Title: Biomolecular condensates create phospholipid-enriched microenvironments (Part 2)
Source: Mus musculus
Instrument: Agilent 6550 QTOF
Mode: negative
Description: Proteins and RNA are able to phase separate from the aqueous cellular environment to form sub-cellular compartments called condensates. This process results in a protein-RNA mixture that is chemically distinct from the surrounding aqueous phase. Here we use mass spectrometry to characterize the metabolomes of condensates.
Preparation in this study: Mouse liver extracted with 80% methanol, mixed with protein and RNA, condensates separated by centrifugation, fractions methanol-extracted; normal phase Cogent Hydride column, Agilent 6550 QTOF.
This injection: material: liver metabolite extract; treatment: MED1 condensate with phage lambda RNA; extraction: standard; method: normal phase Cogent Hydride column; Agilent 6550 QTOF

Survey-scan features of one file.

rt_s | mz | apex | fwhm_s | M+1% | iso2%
181 | 43.018 | 2.1e5 | 28 | - | -
181 | 187.042 | 1.1e5 | 16 | - | -
184 | 270.979 | 1.0e5 | 20 | - | -
184 | 288.988 | 1.0e5 | 18 | - | -
186 | 194.906 | 2.7e5 | 62 | - | -
186 | 211.002 | 6.4e4 | 21 | - | -
197 | 264.041 | 2.0e5 | 15 | 10 | -
197 | 369.061 | 7.2e4 | 56 | - | -
197 | 317.051 | 6.2e4 | 18 | - | -
198 | 621.130 | 7.5e4 | 128 | - | -
199 | 135.031 | 1.0e5 | 42 | - | -
200 | 144.995 | 1.0e5 | 49 | - | -
205 | 165.041 | 1.3e5 | 15 | - | -
206 | 310.902 | 1.1e5 | 36 | - | -
207 | 292.892 | 2.0e5 | 37 | - | -
207 | 109.992 | 1.9e5 | 15 | - | -
207 | 402.082 | 1.9e5 | 14 | 15 | -
207 | 233.925 | 1.0e5 | 37 | - | -
209 | 232.925 | 5.6e5 | 38 | - | -
209 | 234.923 | 7.7e4 | 35 | - | -
213 | 283.068 | 1.2e5 | 22 | - | -
217 | 167.022 | 4.8e5 | 35 | 7 | -
217 | 335.049 | 5.8e4 | 22 | - | -
220 | 459.112 | 1.2e5 | 25 | - | -
221 | 144.996 | 9.4e4 | 61 | - | -
221 | 303.034 | 6.0e4 | 11 | - | -
225 | 535.154 | 9.5e4 | 16 | 24 | -
229 | 241.013 | 2.2e5 | 18 | - | -
229 | 533.102 | 9.3e4 | 15 | - | -
232 | 267.074 | 8.7e5 | 27 | 13 | -
232 | 144.067 | 7.3e4 | 20 | - | -
235 | 103.040 | 7.5e4 | 22 | - | -
239 | 269.088 | 1.2e5 | 23 | - | -
239 | 338.112 | 4.8e4 | 32 | - | -
240 | 283.104 | 5.0e4 | 17 | - | -
242 | 215.034 | 1.5e6 | 31 | 7 | 30
242 | 61.988 | 1.9e5 | 35 | - | -
242 | 313.065 | 9.8e4 | 53 | - | -
242 | 242.052 | 7.5e4 | 26 | - | -
242 | 143.035 | 6.0e4 | 48 | - | -
243 | 298.991 | 1.7e5 | 58 | - | -
243 | 113.025 | 1.7e5 | 38 | - | -
243 | 359.120 | 1.5e5 | 39 | - | -
243 | 358.957 | 5.9e4 | 31 | - | -
244 | 179.057 | 6.3e5 | 41 | - | -
244 | 278.982 | 3.7e5 | 36 | 17 | 35
244 | 161.046 | 9.4e4 | 41 | - | -
244 | 119.035 | 9.1e4 | 46 | - | -
245 | 329.039 | 2.1e5 | 63 | 13 | -
245 | 367.106 | 7.2e4 | 25 | - | -
245 | 152.997 | 5.8e4 | 23 | - | -
245 | 101.024 | 5.6e4 | 42 | - | -
246 | 235.070 | 1.6e5 | 44 | - | -
246 | 221.012 | 4.6e4 | 70 | - | -
247 | 291.153 | 1.3e6 | 57 | - | -
247 | 180.060 | 5.0e4 | 41 | - | -
247 | 317.002 | 5.0e4 | 66 | - | -
249 | 71.014 | 5.4e4 | 37 | - | -
267 | 195.052 | 1.4e6 | 30 | 7 | -
271 | 118.991 | 4.5e4 | 136 | - | -
286 | 135.030 | 7.5e4 | 30 | - | -
290 | 391.009 | 8.0e5 | 184 | 22 | 7
290 | 116.929 | 5.6e5 | 202 | - | -
290 | 94.994 | 9.9e4 | 80 | - | -
290 | 158.940 | 7.3e4 | 228 | - | -
290 | 389.014 | 4.7e4 | 198 | - | -
291 | 117.929 | 6.9e4 | 201 | - | -
292 | 194.906 | 1.8e5 | 67 | - | -
293 | 310.902 | 7.2e4 | 49 | - | -
296 | 292.892 | 1.4e5 | 41 | - | -
300 | 232.925 | 5.0e5 | 55 | - | -
300 | 233.925 | 8.5e4 | 52 | - | -
300 | 234.923 | 7.0e4 | 53 | - | -
302 | 292.946 | 8.8e4 | 53 | - | -
310 | 125.001 | 1.7e5 | 17 | - | -
314 | 286.061 | 5.4e6 | 15 | 8 | 5
314 | 578.152 | 9.0e5 | 16 | 21 | 9
314 | 166.019 | 5.6e5 | 16 | - | -
314 | 573.128 | 1.4e5 | 13 | 22 | -
318 | 200.987 | 6.8e4 | 45 | - | -
318 | 132.924 | 4.8e4 | 141 | - | -
321 | 145.039 | 1.7e6 | 64 | 2 | -
321 | 115.921 | 1.7e5 | 139 | - | -
322 | 123.044 | 2.8e5 | 69 | - | -
322 | 158.106 | 5.0e4 | 65 | - | -
323 | 145.540 | 1.8e5 | 69 | - | -
325 | 100.934 | 7.3e4 | 134 | - | -
327 | 130.945 | 1.1e5 | 133 | - | -
333 | 155.002 | 1.2e5 | 113 | - | -
339 | 621.130 | 9.5e4 | 75 | - | -
342 | 289.280 | 5.6e4 | 19 | - | -
344 | 605.156 | 4.7e4 | 76 | - | -
367 | 170.991 | 5.7e4 | 69 | - | -
369 | 306.041 | 5.1e4 | 35 | - | -
383 | 167.002 | 9.2e4 | 10 | - | -
392 | 152.987 | 2.1e6 | 9 | 4 | 5
392 | 445.077 | 2.1e5 | 9 | 17 | -
392 | 182.997 | 6.9e4 | 10 | - | -
393 | 138.985 | 1.0e5 | 35 | - | -
400 | 124.008 | 1.2e6 | 11 | 3 | 5
